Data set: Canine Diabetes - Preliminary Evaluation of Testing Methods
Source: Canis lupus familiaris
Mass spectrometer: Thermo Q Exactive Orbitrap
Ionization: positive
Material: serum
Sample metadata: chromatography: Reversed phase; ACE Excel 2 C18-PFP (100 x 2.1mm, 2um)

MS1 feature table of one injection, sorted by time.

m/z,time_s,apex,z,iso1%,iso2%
139.0751,123,1.3e5,-,-,-
127.5220,123,1.2e5,-,-,-
118.5168,123,9.5e4,-,-,-
161.0239,124,4.9e5,-,-,-
131.0814,124,4.9e5,1,6,-
156.0689,124,1.9e5,-,-,-
121.0317,124,1.7e5,-,-,-
116.1069,125,1.5e5,-,-,-
153.0632,125,9.8e4,-,-,-
79.5195,125,1.5e5,-,-,-
189.0067,126,1.1e6,1,6,-
113.0309,126,9.7e5,-,-,-
204.9790,126,9.5e5,1,7,-
127.0362,126,6.8e5,-,-,-
133.0333,126,5.0e5,-,-,-
110.5283,126,2.8e5,-,-,-
149.0182,126,2.2e5,-,-,-
101.5229,126,1.5e5,-,-,-
199.0685,126,1.2e5,-,-,-
113.5327,126,1.1e5,-,-,-
167.0289,126,1.0e5,-,-,-
159.0761,126,9.9e4,-,-,-
173.0292,126,8.7e4,-,-,-
122.0362,127,7.8e5,-,-,-
105.0546,127,5.8e5,-,-,-
207.0172,127,4.0e5,-,-,-
177.0867,127,1.7e5,-,-,-
144.5411,127,1.4e5,-,-,-
193.0284,127,1.3e5,-,-,-
184.0278,127,1.1e5,-,-,-
184.9922,127,1.0e5,-,-,-
161.0118,127,8.4e4,-,-,-
226.0816,128,2.1e5,-,-,-
130.0862,128,1.8e5,-,-,-
166.9861,129,1.7e5,-,-,-
188.0914,129,1.1e5,-,-,-
280.0896,129,1.1e6,1,10,-
537.1906,129,7.1e5,1,26,6
143.0580,129,3.2e5,-,-,-
342.0600,129,2.6e5,-,-,-
182.0300,129,1.9e5,-,-,-
397.1684,129,1.7e5,1,18,-
171.0396,129,1.6e5,-,-,-
304.1132,129,1.6e5,-,-,-
134.0269,129,1.5e5,-,-,-
81.0443,129,1.0e5,-,-,-
286.1027,129,9.9e4,-,-,-
181.1080,129,9.1e4,-,-,-
296.0635,129,8.2e4,-,-,-
108.5363,130,9.0e4,-,-,-
485.1981,131,9.5e5,1,25,-
190.0706,131,1.3e5,-,-,-
218.1131,131,9.9e4,-,-,-
214.9893,131,9.4e4,-,-,-
138.0523,132,6.6e5,-,-,-
507.1805,132,6.3e5,1,25,-
98.0600,132,2.3e5,-,-,-
127.0384,132,1.9e5,-,-,-
455.1878,132,4.1e5,1,23,-
142.0855,132,3.2e5,-,-,-
224.0584,132,2.4e5,-,-,-
147.0506,132,1.8e5,-,-,-
124.0338,132,9.4e4,-,-,-
113.0475,132,9.0e4,-,-,-
140.9616,132,8.6e4,-,-,-
70.0126,133,9.6e5,-,-,-
154.0470,133,9.2e5,-,-,-
83.0604,133,7.3e5,-,-,-
90.0549,133,5.0e5,-,-,-
169.0335,133,2.2e5,-,-,-
232.0265,133,1.9e5,-,-,-
367.1579,133,1.5e5,-,-,-
266.0532,133,1.4e5,-,-,-
234.0645,133,1.2e5,-,-,-
263.1595,133,1.1e5,-,-,-
81.0142,133,1.0e5,-,-,-
216.0538,134,4.6e5,-,-,-
176.0656,134,2.7e5,-,-,-
263.1958,134,1.6e5,-,-,-
75.0312,134,1.1e5,-,-,-
145.9541,134,1.0e5,-,-,-
87.0934,134,1.0e5,-,-,-
347.1477,134,8.8e4,-,-,-
169.9760,134,8.5e4,-,-,-
203.1384,135,3.1e5,-,-,-
79.5195,135,1.9e5,-,-,-
142.9617,135,1.3e5,-,-,-
159.0281,135,1.1e5,-,-,-
208.0636,135,1.7e5,-,-,-
190.1178,135,1.2e5,-,-,-
221.0915,136,7.2e5,-,-,-
146.0809,136,5.1e5,-,-,-
230.1239,136,1.7e5,-,-,-
228.1448,136,1.2e5,-,-,-
99.5071,136,1.1e5,-,-,-
270.0941,136,9.6e4,-,-,-
116.9472,136,8.4e4,-,-,-
117.5178,137,7.9e5,-,-,-
108.5125,137,6.3e5,-,-,-
120.0204,137,5.6e5,-,-,-
